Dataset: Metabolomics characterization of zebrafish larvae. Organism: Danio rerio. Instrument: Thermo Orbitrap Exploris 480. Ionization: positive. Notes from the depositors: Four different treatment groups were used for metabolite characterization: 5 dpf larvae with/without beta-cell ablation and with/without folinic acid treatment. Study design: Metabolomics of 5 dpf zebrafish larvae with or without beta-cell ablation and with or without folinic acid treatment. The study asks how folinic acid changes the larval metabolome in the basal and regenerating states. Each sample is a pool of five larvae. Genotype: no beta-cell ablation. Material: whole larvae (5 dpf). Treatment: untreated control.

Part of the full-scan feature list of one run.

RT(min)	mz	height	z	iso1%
4.00	151.061	1.2e5	-	-
4.00	841.557	8.8e4	-	-
4.01	311.110	1.3e5	-	-
4.01	97.731	1.3e5	-	-
4.02	124.087	7.4e5	-	-
4.02	252.073	6.1e5	-	-
4.02	150.055	2.7e5	-	-
4.02	101.071	2.2e5	-	-
4.02	468.343	1.5e5	1	26
4.02	145.097	1.5e5	-	-
4.02	233.149	1.1e5	-	-
4.02	314.119	8.7e4	-	-
4.03	244.081	4.3e5	1	13
4.03	580.361	2.9e5	1	35
4.04	168.065	7.0e5	-	-
4.04	234.062	3.7e5	1	14
4.04	440.314	2.6e5	1	21
4.04	874.537	1.8e5	1	60
4.04	316.065	1.3e5	-	-
4.04	222.084	1.3e5	-	-
4.04	206.067	1.1e5	-	-
4.04	260.054	9.4e4	-	-
4.05	736.527	2.2e5	1	43
4.05	87.625	1.0e5	-	-
4.06	726.507	1.2e5	-	-
4.06	827.599	9.6e4	-	-
4.09	87.625	1.0e5	-	-
4.10	295.085	8.9e4	-	-
4.11	92.948	1.6e5	-	-
4.11	93.059	8.0e4	-	-
4.12	169.043	6.8e5	-	-
4.12	512.371	5.9e5	1	24
4.12	852.596	4.4e5	-	-
4.12	786.507	3.0e5	-	-
4.12	358.113	2.5e5	-	-
4.12	826.594	1.8e5	-	-
4.12	194.097	1.7e5	-	-
4.12	202.180	1.7e5	-	-
4.12	196.064	1.0e5	-	-
4.12	243.134	1.0e5	-	-
4.12	298.186	8.1e4	-	-
4.14	108.056	3.2e5	-	-
4.16	753.526	3.4e5	-	-
4.16	403.378	2.1e5	-	-
4.16	302.086	9.7e4	-	-
4.16	92.062	9.1e4	-	-
4.18	196.103	9.4e4	-	-
4.19	787.511	1.4e5	-	-
4.19	197.096	1.0e5	-	-
4.20	752.522	7.2e5	-	-
4.20	420.405	2.6e5	-	-
4.20	89.396	1.5e5	-	-
4.20	672.409	9.3e4	-	-
4.21	340.103	8.0e4	-	-
4.22	784.549	1.8e5	1	54
4.22	85.076	1.1e5	-	-
4.22	87.625	1.0e5	-	-
4.24	93.059	1.4e5	-	-
4.26	566.499	1.3e5	-	-
4.27	702.213	1.0e5	1	56
4.28	858.504	1.2e5	-	-
4.29	82.053	5.1e5	-	-
4.29	866.570	4.2e5	1	59
4.29	97.843	1.4e5	-	-
4.30	97.731	5.8e5	-	-
4.30	92.948	3.3e5	-	-
4.30	676.547	2.4e5	-	-
4.30	93.059	1.7e5	-	-
4.30	97.729	1.3e5	-	-
4.33	407.118	1.2e5	-	-
4.36	824.523	1.1e5	1	82
4.37	89.396	2.8e5	-	-
4.37	97.618	2.3e5	-	-
4.37	236.053	8.6e4	-	-
4.38	675.544	5.0e5	-	-
4.38	180.088	3.1e5	-	-
4.39	258.060	3.7e5	-	-
4.39	278.072	1.0e5	-	-
4.39	74.025	9.3e4	-	-
4.40	314.129	1.0e5	-	-
4.40	247.167	9.0e4	-	-
4.40	192.052	8.0e4	-	-
4.43	531.170	6.1e5	1	25
4.43	763.547	4.4e5	-	-
4.43	296.121	3.4e5	-	-
4.43	334.055	3.3e5	1	13
4.43	878.657	1.5e5	-	-
4.43	847.568	1.3e5	-	-
4.43	501.359	1.2e5	-	-
4.43	87.625	8.5e4	-	-
4.43	694.421	8.3e4	-	-
4.44	277.105	1.5e5	-	-
4.44	296.127	1.4e5	-	-
4.44	193.060	1.2e5	-	-
4.44	224.057	1.2e5	-	-
4.45	278.108	1.7e5	-	-
4.45	614.176	9.0e4	-	-
4.46	236.058	1.8e5	-	-
4.46	370.099	1.1e5	-	-
4.46	86.505	1.1e5	-	-
4.46	690.513	8.1e4	-	-
4.47	190.180	6.6e5	-	-
4.47	298.105	5.8e5	-	-
4.47	750.542	2.7e5	1	50
4.48	261.127	6.0e5	1	24
4.48	236.062	4.2e5	-	-
4.48	613.173	3.2e5	-	-
4.48	846.564	2.1e5	-	-
4.48	332.331	1.9e5	-	-
4.48	219.070	1.5e5	-	-
4.48	210.062	1.4e5	-	-
4.48	94.953	1.1e5	-	-
4.48	593.195	1.0e5	-	-
4.49	190.072	9.0e4	-	-
4.53	254.088	5.6e5	-	-
4.53	89.507	1.7e5	-	-
4.53	278.073	1.1e5	-	-
4.53	86.505	9.3e4	-	-
4.53	94.953	9.2e4	-	-
4.53	858.565	8.1e4	-	-
4.56	97.620	5.2e5	-	-
4.56	236.065	4.8e5	1	9
4.56	296.081	2.4e5	-	-
4.56	419.316	9.4e4	-	-
4.56	729.526	8.0e4	-	-
4.58	804.518	2.8e5	-	-
4.58	89.507	1.9e5	-	-
4.58	174.149	1.7e5	-	-
4.58	134.081	1.1e5	-	-
4.60	124.039	1.1e5	-	-
4.60	236.166	1.0e5	-	-
4.61	209.086	1.5e5	-	-
4.61	195.071	1.4e5	-	-
4.61	236.053	8.3e4	-	-
4.62	89.619	8.1e4	-	-
4.64	715.567	9.6e4	-	-
4.65	713.560	7.6e5	-	-
4.65	296.116	2.6e5	-	-
4.65	101.071	2.0e5	-	-
4.65	92.286	2.0e5	-	-
4.65	788.564	1.6e5	-	-
4.65	608.465	1.4e5	-	-
4.65	124.087	1.4e5	-	-
4.65	804.652	9.4e4	-	-
4.65	86.840	8.9e4	-	-
4.65	83.060	8.2e4	-	-
4.66	224.078	5.8e5	1	16
4.66	327.141	3.4e5	1	15
4.66	341.157	1.8e5	-	-
4.66	86.729	1.8e5	-	-
4.66	198.059	1.8e5	-	-
4.66	92.398	1.1e5	-	-
4.69	191.048	1.4e5	-	-
4.69	478.446	1.3e5	1	47
4.69	328.089	9.5e4	-	-
4.69	789.567	9.1e4	-	-
4.69	153.084	8.3e4	-	-
4.70	812.520	5.9e5	1	57
4.70	89.396	4.5e5	-	-
4.70	816.553	4.1e5	-	-
4.70	714.564	3.6e5	-	-
4.70	89.507	2.0e5	-	-
4.70	728.523	1.9e5	-	-
4.70	701.560	1.3e5	-	-
4.70	691.566	8.6e4	-	-
4.70	74.025	7.9e4	-	-
4.71	762.507	6.0e5	-	-
4.71	86.729	2.3e5	-	-
4.71	274.274	1.9e5	-	-
4.71	738.544	1.5e5	-	-
4.71	236.058	1.3e5	-	-
4.72	278.073	8.8e4	-	-
4.72	634.481	8.6e4	-	-
4.73	817.557	2.3e5	-	-
4.73	265.075	9.6e4	-	-
4.73	354.152	9.2e4	-	-
4.73	87.625	7.9e4	-	-
4.74	734.577	2.3e5	-	-
4.74	89.620	1.5e5	-	-
4.75	82.053	5.3e5	-	-
4.75	80.037	2.1e5	-	-
4.75	512.467	8.2e4	-	-
4.77	689.560	5.3e5	1	50
4.77	767.541	4.9e5	-	-
4.77	763.510	2.7e5	-	-
4.77	89.507	1.9e5	-	-
4.77	79.029	1.2e5	-	-
4.78	883.600	1.8e5	-	-
4.78	211.095	1.8e5	-	-
4.79	735.580	9.5e4	-	-
4.81	202.107	1.3e5	-	-
4.81	240.109	1.2e5	-	-
4.81	274.176	9.6e4	-	-
4.83	351.112	3.7e5	1	19
4.83	156.102	1.4e5	-	-
4.83	174.112	1.3e5	-	-
4.83	86.840	1.3e5	-	-
4.88	89.620	2.4e5	-	-
4.88	143.081	2.2e5	-	-
4.90	840.544	3.0e5	1	24
